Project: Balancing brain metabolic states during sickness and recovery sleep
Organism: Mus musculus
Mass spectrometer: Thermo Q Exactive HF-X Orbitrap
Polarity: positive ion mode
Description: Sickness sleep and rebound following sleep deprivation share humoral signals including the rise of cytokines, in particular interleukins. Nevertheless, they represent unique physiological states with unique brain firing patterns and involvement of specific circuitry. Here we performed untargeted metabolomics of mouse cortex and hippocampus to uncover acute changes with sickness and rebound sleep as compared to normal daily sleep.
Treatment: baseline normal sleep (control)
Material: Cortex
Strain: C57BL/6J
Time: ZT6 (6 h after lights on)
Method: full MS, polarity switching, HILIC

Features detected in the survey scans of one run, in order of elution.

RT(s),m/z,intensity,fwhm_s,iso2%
734,122.0811,2.6e6,26,-
734,130.0862,1.5e6,11,-
734,352.8815,4.0e5,18,-
734,193.1335,3.9e5,33,-
736,98.9841,2.0e6,20,-
737,190.0498,5.9e5,377,-
740,194.0844,4.1e6,9,-
740,135.1015,3.1e6,24,-
741,104.0705,5.8e6,12,-
741,122.0811,2.8e6,9,-
741,100.1120,7.9e5,17,-
741,213.0946,3.2e5,91,-
742,86.0600,2.8e6,12,-
742,103.0865,1.1e6,11,-
742,194.0194,4.4e5,52,-
742,352.9882,3.8e5,64,-
743,114.0662,3.7e6,4,-
743,176.9666,1.2e6,15,-
743,712.8482,2.9e5,80,-
744,176.9901,1.1e6,30,-
745,176.9548,4.3e5,8,-
745,212.1198,3.9e5,61,-
746,132.1018,3.0e6,11,-
746,128.1069,2.6e6,10,-
746,401.8787,4.4e5,13,-
749,135.1015,2.9e6,7,-
750,104.0705,5.7e6,4,-
750,136.0618,2.9e6,30,-
751,122.0811,2.6e6,4,-
753,95.9965,2.9e5,10,-
754,132.1019,2.5e6,15,-
754,128.1069,2.3e6,6,-
754,86.0600,1.2e6,18,-
754,191.1390,9.3e5,10,-
755,122.0811,2.7e6,4,-
755,352.9468,5.0e5,40,-
756,158.9607,4.4e6,56,-
756,176.9666,1.3e6,29,-
756,95.9965,3.1e5,4,-
757,352.9222,5.6e5,18,-
759,98.9841,1.8e6,28,-
759,176.9515,1.0e6,11,-
760,122.0811,2.9e6,6,-
760,136.0618,2.6e6,11,-
761,322.0765,3.0e6,9,-
761,352.9226,5.7e5,39,-
761,193.9930,4.6e5,18,-
761,352.8792,3.5e5,38,-
762,176.9671,1.1e6,28,-
762,352.9244,6.0e5,20,-
762,212.0901,4.2e5,9,-
763,133.0971,6.8e5,11,-
763,116.0706,6.7e5,18,-
764,176.9515,1.0e6,22,-
764,176.9919,3.1e5,7,-
765,135.1015,2.8e6,8,-
766,122.0811,2.7e6,7,-
766,352.9477,5.4e5,62,-
768,130.0499,3.4e6,70,-
769,128.1069,2.1e6,16,-
769,176.9757,1.1e6,20,-
769,176.9898,1.0e6,22,-
769,112.0869,2.9e5,46,-
770,132.1019,2.3e6,10,-
771,135.1015,3.0e6,9,-
771,122.0811,2.9e6,4,-
771,213.0945,3.6e5,12,-
771,95.9965,2.9e5,16,-
771,513.0559,2.9e5,13,-
772,144.1019,2.3e6,12,-
772,72.0807,5.0e5,19,-
772,193.9928,4.8e5,20,-
772,212.0893,4.6e5,28,-
773,114.0662,4.1e6,42,-
773,150.0549,6.8e5,123,-
773,162.1318,6.6e5,10,-
773,123.5942,5.9e5,11,-
774,136.0618,2.7e6,18,-
774,137.0709,1.9e6,4,-
774,84.0808,3.0e5,15,-
777,194.0845,4.4e6,26,-
778,176.9757,1.0e6,142,-
778,255.0972,4.9e5,15,-
778,176.9785,3.8e5,19,-
779,154.0862,1.7e6,11,-
780,91.0542,1.1e6,488,-
780,176.9674,8.6e5,12,-
780,212.0893,4.8e5,27,-
780,212.0901,3.8e5,13,-
781,193.9930,4.3e5,25,-
782,137.0709,4.2e6,10,-
782,135.1015,2.9e6,10,-
782,123.0552,9.5e5,27,-
783,171.1128,2.6e6,9,-
783,124.0869,2.1e6,45,-
783,154.0862,1.8e6,7,-
784,122.0811,3.0e6,16,-
784,176.9902,9.7e5,10,-
786,137.0597,2.4e6,43,-
786,336.9147,4.3e5,9,-
